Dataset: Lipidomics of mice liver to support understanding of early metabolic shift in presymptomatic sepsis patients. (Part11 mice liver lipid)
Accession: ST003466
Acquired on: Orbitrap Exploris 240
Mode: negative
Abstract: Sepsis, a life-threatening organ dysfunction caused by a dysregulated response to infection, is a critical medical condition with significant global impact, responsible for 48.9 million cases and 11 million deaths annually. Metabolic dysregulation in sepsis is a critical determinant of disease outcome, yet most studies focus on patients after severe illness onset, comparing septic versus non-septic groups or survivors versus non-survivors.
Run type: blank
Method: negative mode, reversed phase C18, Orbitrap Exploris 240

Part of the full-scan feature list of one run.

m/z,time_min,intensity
392.888,21.64,3.2e4
256.946,21.64,2.9e4
526.789,21.64,2.6e4
774.687,21.65,3.7e4
326.187,21.65,3.4e4
830.699,21.65,3.3e4
210.884,21.65,2.7e4
348.984,21.66,2.8e4
531.840,21.66,2.6e4
687.773,21.67,3.0e4
457.879,21.67,3.0e4
681.758,21.69,3.7e4
504.805,21.70,3.0e4
708.759,21.71,3.6e4
260.932,21.71,3.0e4
382.879,21.71,2.8e4
304.871,21.72,2.7e4
279.857,21.72,2.5e4
299.866,21.73,3.4e4
786.711,21.73,2.5e4
848.690,21.74,4.5e4
790.722,21.74,4.3e4
278.880,21.74,3.6e4
436.877,21.74,3.4e4
300.841,21.74,3.3e4
464.873,21.74,2.9e4
234.912,21.74,2.5e4
960.720,21.75,3.5e4
684.764,21.75,3.3e4
576.743,21.75,2.7e4
212.954,21.75,2.6e4
770.731,21.75,2.6e4
248.960,21.76,2.5e4
633.822,21.78,3.7e4
852.693,21.78,2.9e4
256.964,21.78,2.6e4
300.902,21.79,2.5e4
649.808,21.80,3.0e4
311.875,21.80,2.7e4
1034.662,21.81,3.7e4
956.648,21.81,2.8e4
698.733,21.81,2.5e4
680.755,21.82,2.8e4
702.806,21.84,2.8e4
830.704,21.85,3.6e4
654.747,21.85,2.8e4
572.850,21.86,2.6e4
265.148,21.88,3.4e4
644.850,21.88,2.5e4
550.795,21.89,3.7e4
492.109,21.89,2.6e4
624.788,21.91,4.3e4
311.874,21.91,3.6e4
728.752,21.92,3.1e4
466.832,21.94,3.1e4
